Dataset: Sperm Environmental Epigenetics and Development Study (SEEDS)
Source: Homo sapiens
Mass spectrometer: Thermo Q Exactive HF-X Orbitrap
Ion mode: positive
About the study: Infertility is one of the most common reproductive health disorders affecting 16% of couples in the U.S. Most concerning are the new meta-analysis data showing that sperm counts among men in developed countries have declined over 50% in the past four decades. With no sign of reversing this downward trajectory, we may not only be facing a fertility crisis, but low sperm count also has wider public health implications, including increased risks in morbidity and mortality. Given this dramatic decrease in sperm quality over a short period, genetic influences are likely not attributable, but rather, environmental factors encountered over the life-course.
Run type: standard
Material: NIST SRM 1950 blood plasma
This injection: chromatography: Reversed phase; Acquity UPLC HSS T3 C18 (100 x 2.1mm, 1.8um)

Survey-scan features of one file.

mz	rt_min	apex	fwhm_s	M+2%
292.9591	1.24	1.8e6	6	-
291.9513	1.24	1.4e6	7	-
276.9868	1.24	1.3e6	6	-
111.0079	1.24	1.2e6	6	-
193.0345	1.24	9.0e5	6	-
161.0103	1.24	8.3e5	9	-
138.9916	1.24	6.5e5	15	-
134.0051	1.24	4.1e5	5	-
101.0347	1.24	1.8e5	76	-
128.0820	1.24	1.4e5	24	-
84.9598	1.27	1.0e7	15	-
149.9612	1.27	9.8e6	13	-
144.9977	1.27	3.5e6	105	-
123.0555	1.27	2.6e6	5	-
143.0317	1.27	2.2e6	6	-
258.1088	1.27	8.6e5	6	-
126.0551	1.27	7.5e5	8	-
205.0022	1.27	2.9e5	6	-
156.0657	1.27	2.7e5	19	-
175.0020	1.29	1.2e6	9	-
140.9402	1.29	3.1e5	177	-
139.0491	1.29	2.0e5	20	-
172.0404	1.32	4.4e6	5	-
155.0317	1.32	2.1e5	20	-
116.9662	1.34	4.8e5	51	-
226.0687	1.34	2.9e5	8	-
126.9246	1.34	2.3e5	36	-
141.0529	1.34	1.8e5	6	-
162.9529	1.34	1.7e5	36	-
265.0232	1.34	1.3e5	12	-
122.9386	1.34	1.3e5	15	-
118.9428	1.37	8.7e6	26	-
172.9926	1.37	2.6e6	22	-
136.0483	1.37	3.3e5	19	-
201.0372	1.37	1.6e5	8	-
205.0120	1.37	1.6e5	20	-
175.0254	1.37	1.4e5	17	-
106.0042	1.37	1.2e5	17	-
90.0373	1.37	1.1e5	15	-
84.0445	1.39	9.0e6	8	-
229.9748	1.39	4.8e6	5	-
154.0477	1.39	3.3e6	9	-
114.0551	1.39	1.5e6	15	-
139.0504	1.39	8.5e5	5	-
157.0474	1.39	6.6e5	8	-
96.0445	1.42	1.2e6	6	-
231.0840	1.42	1.1e6	12	-
246.0286	1.42	2.2e5	8	-
226.0638	1.42	1.1e5	15	-
148.0970	1.44	7.1e6	5	-
162.0763	1.47	1.2e6	8	-
184.0583	1.47	1.0e6	6	-
132.0657	1.47	1.0e6	11	-
103.0391	1.49	3.6e6	8	-
258.1086	1.49	3.2e6	9	-
147.0031	1.49	1.6e6	5	-
202.9639	1.49	1.2e6	6	-
138.9916	1.49	8.0e5	16	-
223.0208	1.49	4.0e5	6	-
152.0706	1.49	3.3e5	24	-
204.9644	1.49	2.2e5	95	-
251.1366	1.49	2.0e5	12	-
107.9728	1.49	1.5e5	25	-
168.0081	1.49	1.5e5	27	-
125.0211	1.52	7.7e6	6	-
94.0652	1.52	2.9e5	15	-
168.0637	1.52	2.5e5	18	-
143.0697	1.52	2.0e5	18	-
104.0344	1.52	9.8e4	6	-
90.9478	1.57	5.6e6	59	-
123.0440	1.57	4.4e6	6	-
167.9717	1.57	3.7e6	100	-
177.9563	1.57	2.9e6	82	-
172.9926	1.57	2.9e6	12	-
181.9874	1.57	2.7e6	30	-
161.0122	1.57	2.3e6	34	-
123.9456	1.57	1.8e6	81	-
95.0492	1.57	1.2e6	4	-
105.9349	1.57	1.2e6	93	-
161.9729	1.57	1.1e6	109	-
115.0504	1.57	1.1e6	6	-
126.0551	1.57	8.2e5	16	-
125.0028	1.57	3.9e5	76	-
144.0015	1.57	3.8e5	105	-
150.9619	1.57	2.5e5	88	-
174.9852	1.57	1.9e5	34	-
232.9593	1.57	1.7e5	34	-
209.9280	1.57	1.4e5	31	-
101.0234	1.59	4.4e6	6	-
115.0391	1.59	2.4e6	6	-
299.0792	1.59	9.6e5	140	-
138.0528	1.59	7.1e5	7	-
116.9474	1.59	5.6e5	76	-
154.9820	1.59	5.5e5	90	-
222.9750	1.59	4.9e5	43	-
170.9972	1.59	4.2e5	71	-
203.2232	1.59	4.2e5	43	-
190.9964	1.59	3.1e5	102	-
93.0128	1.59	2.9e5	313	-
196.9201	1.59	2.5e5	93	-
